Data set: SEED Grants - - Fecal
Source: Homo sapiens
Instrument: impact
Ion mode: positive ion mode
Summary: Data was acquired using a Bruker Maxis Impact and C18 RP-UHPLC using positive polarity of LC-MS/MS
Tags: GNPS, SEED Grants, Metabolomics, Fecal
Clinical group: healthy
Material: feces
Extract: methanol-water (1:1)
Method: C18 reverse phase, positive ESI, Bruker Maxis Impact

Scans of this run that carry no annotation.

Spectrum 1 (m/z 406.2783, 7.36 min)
(89.063 25);
(133.092 26);
(161.074 27);
(163.037 38);
(183.087 37);
(189.052 23);
(196.095 31);
(207.065 82);
(233.081 96);
(251.092 142);
(252.180 36);
(277.111 123);
(315.172 42);
(321.138 41);
(384.266 87);
(384.767 67);
(385.270 24);
(406.278 999)

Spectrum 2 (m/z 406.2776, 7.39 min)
(89.065 31);
(161.076 32);
(163.034 32);
(183.084 25);
(189.054 54);
(205.100 42);
(207.063 92);
(233.080 70);
(249.133 28);
(251.092 133);
(252.182 36);
(277.109 97);
(315.174 30);
(321.138 34);
(365.170 41);
(384.264 83);
(384.767 56);
(406.279 999)

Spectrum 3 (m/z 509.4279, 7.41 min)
(71.089 135);
(85.105 256);
(89.063 733);
(133.092 999);
(177.122 362);
(274.196 143);
(296.206 605);
(296.709 220);
(333.205 132);
(367.099 282);
(385.110 128);
(441.176 336);
(445.256 184);
(475.332 165);
(475.832 169);
(483.810 158);
(507.223 126);
(507.336 392)

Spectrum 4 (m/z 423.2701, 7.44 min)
(134.990 110);
(153.002 425);
(162.987 334);
(180.999 999);
(182.001 53);
(199.010 169);
(237.064 42)

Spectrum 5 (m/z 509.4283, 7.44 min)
(71.090 145);
(85.105 282);
(89.063 999);
(133.092 963);
(177.120 370);
(207.064 138);
(233.083 136);
(251.091 144);
(274.194 136);
(296.206 798);
(296.708 281);
(367.100 249);
(441.177 392);
(445.257 158);
(475.327 252);
(483.314 190);
(483.814 159);
(507.333 491)

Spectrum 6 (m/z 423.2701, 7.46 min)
(134.991 112);
(153.002 439);
(162.987 354);
(180.998 999);
(182.002 45);
(199.010 159);
(237.064 55)

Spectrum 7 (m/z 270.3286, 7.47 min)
(136.937 123);
(154.950 99);
(172.960 101);
(174.956 174);
(181.046 109);
(192.967 386);
(208.961 151);
(210.978 598);
(226.976 188);
(228.989 999);
(239.053 97);
(244.985 105);
(247.001 113);
(249.034 102);
(251.092 135);
(257.057 181);
(267.043 159);
(270.326 430)

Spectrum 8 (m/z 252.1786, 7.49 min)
(100.995 224);
(113.041 116);
(119.006 286);
(126.049 215);
(137.019 187);
(139.057 387);
(145.024 314);
(148.063 181);
(161.074 843);
(163.036 953);
(181.047 499);
(189.053 294);
(207.064 999);
(208.069 82);
(225.075 239);
(228.986 153);
(233.082 511);
(252.180 177)

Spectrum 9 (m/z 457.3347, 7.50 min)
(231.096 10);
(252.179 9);
(275.117 17);
(275.206 11);
(301.220 13);
(345.248 13);
(355.230 7);
(389.277 13);
(399.325 42);
(400.323 8);
(415.288 13);
(433.305 20);
(454.317 9);
(454.823 12);
(455.353 81);
(457.338 999)

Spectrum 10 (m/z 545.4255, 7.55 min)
(337.119 15);
(487.380 10);
(503.349 11);
(543.352 5);
(543.410 22);
(545.425 999)

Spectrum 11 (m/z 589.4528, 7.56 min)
(547.376 9);
(587.439 32);
(589.453 999)

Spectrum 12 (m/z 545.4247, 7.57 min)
(337.119 18);
(487.383 15);
(488.384 5);
(503.345 10);
(543.355 8);
(543.408 25);
(545.425 999)

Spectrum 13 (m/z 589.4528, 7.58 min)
(409.365 6);
(547.376 13);
(587.436 30);
(589.453 999)

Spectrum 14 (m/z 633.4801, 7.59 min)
(591.394 14);
(630.267 7);
(631.465 28);
(633.482 999)

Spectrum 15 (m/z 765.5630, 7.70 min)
(337.114 5);
(763.533 6);
(765.564 999)

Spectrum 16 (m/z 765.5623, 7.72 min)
(337.117 6);
(763.509 5);
(763.560 7);
(765.563 999)

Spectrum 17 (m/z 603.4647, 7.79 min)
(261.119 22);
(337.120 13);
(365.150 48);
(475.302 10);
(505.367 15);
(506.369 10);
(570.894 16);
(600.396 15);
(601.424 46);
(601.452 45);
(603.465 999)

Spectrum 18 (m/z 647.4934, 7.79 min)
(337.118 910);
(338.121 139);
(645.440 57);
(647.493 999)

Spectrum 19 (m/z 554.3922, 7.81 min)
(133.090 14);
(337.120 17);
(551.384 30);
(551.878 11);
(554.393 999)

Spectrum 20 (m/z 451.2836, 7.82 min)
(89.062 56);
(95.090 65);
(187.153 52);
(205.109 56);
(205.165 140);
(215.150 67);
(229.167 118);
(231.176 50);
(233.164 202);
(435.348 78);
(448.303 54);
(448.333 87);
(449.296 88);
(449.335 154);
(451.284 999)

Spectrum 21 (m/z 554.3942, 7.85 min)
(89.061 6);
(133.089 7);
(175.142 9);
(551.286 6);
(551.320 6);
(551.386 28);
(551.876 14);
(552.392 11);
(554.393 999)

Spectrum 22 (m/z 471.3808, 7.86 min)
(109.105 13);
(133.103 12);
(177.136 13);
(233.089 21);
(251.057 24);
(261.120 24);
(307.126 17);
(363.185 32);
(383.346 39);
(384.352 19);
(413.346 12);
(425.370 13);
(453.355 113);
(454.357 28);
(455.360 15);
(469.289 16);
(469.365 43);
(471.383 999)

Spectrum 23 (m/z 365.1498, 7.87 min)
(105.036 41);
(177.026 42);
(243.108 88);
(365.150 999)

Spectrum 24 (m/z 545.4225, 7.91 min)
(117.095 12);
(233.086 13);
(313.209 5);
(331.223 10);
(337.118 60);
(338.125 10);
(447.306 9);
(505.354 7);
(543.406 14);
(545.423 999)

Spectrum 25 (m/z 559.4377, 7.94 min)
(233.086 20);
(519.267 24);
(555.906 32);
(556.411 43);
(557.375 61);
(557.422 98);
(559.437 999)

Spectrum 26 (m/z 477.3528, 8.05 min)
(251.055 158);
(307.118 219);
(363.187 152);
(364.186 60);
(474.363 32);
(475.337 64);
(477.350 999)

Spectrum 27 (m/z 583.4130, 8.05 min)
(89.062 17);
(117.096 13);
(127.150 14);
(133.091 28);
(177.118 30);
(233.180 12);
(267.167 71);
(337.115 38);
(519.275 12);
(559.344 17);
(567.471 12);
(580.393 15);
(580.896 19);
(581.303 13);
(581.398 24);
(581.441 16);
(583.412 999)

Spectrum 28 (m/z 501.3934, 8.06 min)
(339.236 13);
(442.238 6);
(498.294 10);
(499.306 7);
(499.364 17);
(501.394 999)

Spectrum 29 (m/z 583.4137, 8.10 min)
(267.166 21);
(337.112 9);
(389.265 6);
(519.286 5);
(580.409 15);
(580.904 8);
(581.378 7);
(583.414 999)

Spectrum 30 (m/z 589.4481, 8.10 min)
(317.181 40);
(337.121 79);
(411.371 29);
(519.278 40);
(520.278 36);
(587.423 119);
(589.448 999)

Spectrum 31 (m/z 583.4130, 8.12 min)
(117.095 7);
(267.167 12);
(447.310 6);
(505.356 6);
(580.395 12);
(580.897 8);
(581.408 11);
(583.413 999)

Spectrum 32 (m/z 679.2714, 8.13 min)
(337.118 570);
(338.120 93);
(365.149 999);
(366.150 178);
(367.157 34);
(677.442 84);
(677.511 49)

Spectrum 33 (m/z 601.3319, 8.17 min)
(177.035 35);
(179.074 122);
(259.043 164);
(315.107 396);
(316.113 47);
(365.147 37);
(443.197 49);
(471.194 97);
(499.260 105);
(500.264 29);
(501.271 42);
(502.283 28);
(527.256 199);
(528.263 38);
(545.267 183);
(546.268 33);
(599.427 45);
(601.330 999)

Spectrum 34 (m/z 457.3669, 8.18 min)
(199.034 48);
(399.092 42);
(437.351 54);
(454.300 38);
(455.356 42);
(457.366 999)

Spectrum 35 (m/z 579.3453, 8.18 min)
(152.999 77);
(162.986 85);
(180.997 524);
(199.007 114);
(216.997 83);
(219.013 86);
(235.008 365);
(237.061 111);
(244.994 206);
(263.004 999);
(264.012 70);
(267.168 146);
(319.067 152);
(337.116 149);
(365.151 56);
(375.137 62);
(577.385 55);
(577.443 74)

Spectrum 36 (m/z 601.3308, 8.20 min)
(177.036 40);
(179.074 133);
(259.044 170);
(315.108 400);
(316.110 47);
(397.113 19);
(443.197 39);
(471.191 91);
(472.193 22);
(499.261 116);
(500.261 34);
(501.277 42);
(527.255 155);
(528.260 43);
(545.266 164);
(546.269 42);
(599.430 22);
(601.331 999)

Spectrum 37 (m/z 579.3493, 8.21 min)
(153.001 87);
(162.982 48);
(180.996 411);
(199.009 87);
(207.014 37);
(216.996 78);
(219.013 92);
(235.008 351);
(237.059 99);
(244.994 128);
(263.005 999);
(264.006 94);
(291.073 47);
(319.071 134);
(375.132 43);
(393.145 53);
(449.204 41);
(576.394 50)

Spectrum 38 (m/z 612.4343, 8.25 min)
(267.166 42);
(317.183 33);
(337.116 59);
(609.373 64);
(609.424 170);
(609.870 40);
(609.926 84);
(610.360 42);
(610.450 49);
(612.434 999)

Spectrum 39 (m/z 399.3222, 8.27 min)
(163.084 58);
(293.920 46);
(337.119 65);
(397.305 75);
(397.357 42);
(399.321 999)

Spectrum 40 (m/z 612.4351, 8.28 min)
(267.162 15);
(317.188 15);
(337.115 20);
(609.370 28);
(609.432 48);
(609.928 14);
(610.434 26);
(612.434 999)

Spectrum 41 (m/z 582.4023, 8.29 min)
(263.003 70);
(265.154 38);
(267.165 152);
(535.310 55);
(579.399 54);
(580.410 54);
(582.406 999)

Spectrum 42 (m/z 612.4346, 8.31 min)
(179.072 5);
(317.187 5);
(318.187 5);
(505.356 6);
(609.368 13);
(609.430 16);
(609.867 9);
(609.923 9);
(610.360 8);
(610.426 12);
(612.434 999)

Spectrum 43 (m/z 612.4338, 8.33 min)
(117.095 8);
(317.183 7);
(389.267 6);
(505.341 6);
(609.366 9);
(609.421 17);
(609.927 6);
(610.436 5);
(612.435 999)

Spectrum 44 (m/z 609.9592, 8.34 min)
(115.081 278);
(117.094 302);
(175.109 238);
(175.136 376);
(337.117 810);
(389.264 385);
(505.338 321);
(607.428 893);
(608.429 999)

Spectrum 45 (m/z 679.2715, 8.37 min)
(337.115 470);
(338.120 83);
(365.147 999);
(366.151 266);
(367.155 33);
(676.490 34)

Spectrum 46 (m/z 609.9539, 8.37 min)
(81.034 135);
(337.116 435);
(365.151 211);
(389.267 206);
(447.311 280);
(505.345 141);
(541.305 187);
(563.393 147);
(606.421 975);
(606.919 999);
(607.424 564);
(607.913 328);
(608.414 437)

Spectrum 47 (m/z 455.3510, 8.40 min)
(453.359 64);
(455.348 999)

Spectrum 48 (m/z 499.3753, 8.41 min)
(158.971 48);
(233.086 41);
(322.877 49);
(496.361 35);
(497.291 67);
(497.379 98);
(499.376 999)

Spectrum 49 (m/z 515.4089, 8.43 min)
(475.332 43);
(477.348 50);
(495.356 28);
(513.380 60);
(515.408 999)

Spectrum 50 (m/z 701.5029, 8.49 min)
(350.231 34);
(365.147 88);
(409.284 46);
(438.810 52);
(467.318 62);
(496.347 37);
(554.372 36);
(698.483 36);
(699.384 43);
(699.469 65);
(699.970 54);
(701.500 999)

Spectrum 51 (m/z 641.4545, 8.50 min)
(117.096 23);
(305.167 21);
(325.209 47);
(337.118 39);
(338.126 13);
(390.864 10);
(638.445 20);
(638.937 11);
(639.452 35);
(641.455 999)

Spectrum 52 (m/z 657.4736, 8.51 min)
(339.119 30);
(654.422 30);
(654.464 52);
(655.445 59);
(657.475 999)

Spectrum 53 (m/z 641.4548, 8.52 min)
(117.096 7);
(325.211 29);
(337.118 23);
(389.269 6);
(390.870 6);
(447.304 6);
(638.454 11);
(638.934 10);
(639.447 15);
(641.456 999)

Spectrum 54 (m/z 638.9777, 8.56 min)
(117.093 855);
(175.139 903);
(233.181 538);
(325.208 937);
(326.215 394);
(331.221 577);
(337.116 821);
(447.312 519);
(505.341 418);
(635.436 572);
(636.465 562);
(637.386 365);
(637.440 999)

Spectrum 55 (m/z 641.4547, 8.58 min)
(325.210 11);
(337.115 10);
(447.309 5);
(638.444 7);
(641.455 999)

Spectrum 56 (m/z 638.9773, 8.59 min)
(117.094 424);
(186.130 205);
(226.957 270);
(325.209 999);
(326.209 339);
(337.117 501);
(338.126 380);
(389.266 670);
(505.352 321);
(635.428 244);
(636.432 339);
(637.438 599)

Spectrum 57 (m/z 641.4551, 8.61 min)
(117.095 9);
(325.208 14);
(337.114 12);
(389.259 6);
(447.304 6);
(563.396 5);
(638.435 7);
(639.463 6);
(641.455 999)

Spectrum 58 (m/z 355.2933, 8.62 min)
(220.935 63);
(355.293 999)

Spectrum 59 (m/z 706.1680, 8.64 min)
(226.961 46);
(337.115 62);
(365.148 999);
(366.147 206);
(438.302 45);
(505.356 46);
(644.033 46);
(702.539 53);
(703.499 127);
(704.167 57);
(704.501 74);
(706.171 789)

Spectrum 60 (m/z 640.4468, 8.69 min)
(115.078 25);
(325.208 62);
(337.115 48);
(338.118 18);
(365.146 21);
(431.856 17);
(604.421 30);
(604.921 20);
(637.419 35);
(637.519 38);
(640.447 999)

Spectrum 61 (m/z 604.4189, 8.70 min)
(261.121 52);
(337.108 66);
(365.146 242);
(601.458 122);
(602.438 47);
(604.415 999)

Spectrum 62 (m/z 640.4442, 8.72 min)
(322.881 33);
(325.204 82);
(337.115 130);
(460.836 32);
(604.424 30);
(637.371 44);
(637.428 100);
(638.415 46);
(638.500 33);
(640.446 999)

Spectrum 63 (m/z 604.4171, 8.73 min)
(90.981 77);
(261.123 133);
(337.087 55);
(337.118 70);
(365.148 219);
(366.154 65);
(601.420 104);
(601.483 77);
(604.417 999)

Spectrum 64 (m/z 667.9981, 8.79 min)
(117.091 748);
(157.111 384);
(175.139 728);
(186.133 433);
(311.309 620);
(355.294 527);
(365.148 448);
(371.254 689);
(389.265 945);
(447.306 950);
(505.358 699);
(563.395 714);
(621.446 418);
(664.960 403);
(665.450 999);
(665.508 758);
(666.430 428)

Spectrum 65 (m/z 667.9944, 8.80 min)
(117.093 846);
(175.139 423);
(291.224 319);
(308.912 315);
(311.310 361);
(337.108 514);
(365.148 539);
(389.261 999);
(447.303 501);
(505.348 767);
(621.446 580);
(664.477 410);
(665.488 850);
(666.469 440)

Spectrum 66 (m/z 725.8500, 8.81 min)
(337.114 24);
(365.148 91);
(409.277 44);
(467.319 30);
(496.345 32);
(706.177 33);
(706.515 60);
(722.486 29);
(722.691 24);
(723.490 31);
(725.849 999)

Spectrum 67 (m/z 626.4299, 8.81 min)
(158.970 48);
(216.928 60);
(226.956 45);
(337.114 129);
(479.005 40);
(541.017 102);
(542.020 40);
(603.428 64);
(603.918 40);
(622.054 42);
(622.945 45);
(623.044 902);
(623.422 53);
(624.053 212);
(624.456 63);
(624.724 40);
(626.427 999)

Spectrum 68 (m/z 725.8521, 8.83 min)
(175.137 37);
(337.116 34);
(365.150 32);
(447.300 22);
(467.317 55);
(679.467 21);
(706.163 46);
(706.497 52);
(722.390 24);
(723.502 47);
(725.852 999)

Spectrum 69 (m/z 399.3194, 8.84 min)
(163.080 69);
(233.088 41);
(337.115 90);
(397.340 244);
(399.322 999)

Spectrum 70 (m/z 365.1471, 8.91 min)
(90.979 214);
(158.968 103);
(226.956 60);
(243.111 107);
(300.893 113);
(363.227 59);
(365.148 999)

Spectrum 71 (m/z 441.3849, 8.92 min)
(107.088 23);
(109.105 29);
(121.106 32);
(123.119 23);
(135.122 49);
(137.139 35);
(149.099 54);
(150.110 22);
(177.170 23);
(189.170 24);
(213.170 26);
(233.198 44);
(235.176 46);
(287.246 93);
(288.250 38);
(423.383 36);
(438.353 80);
(441.386 999)

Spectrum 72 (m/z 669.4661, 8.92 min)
(311.306 34);
(365.152 22);
(666.519 25);
(667.092 59);
(667.432 48);
(667.476 55);
(667.530 25);
(667.963 35);
(669.467 999)

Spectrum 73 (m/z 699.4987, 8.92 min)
(117.094 10);
(226.956 21);
(261.116 10);
(337.115 17);
(389.251 9);
(401.243 9);
(459.339 11);
(496.352 15);
(669.468 12);
(669.966 17);
(696.464 13);
(697.482 24);
(697.984 18);
(699.498 999)

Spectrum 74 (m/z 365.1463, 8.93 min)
(90.979 245);
(158.968 179);
(184.896 74);
(226.957 62);
(300.890 46);
(365.147 999)
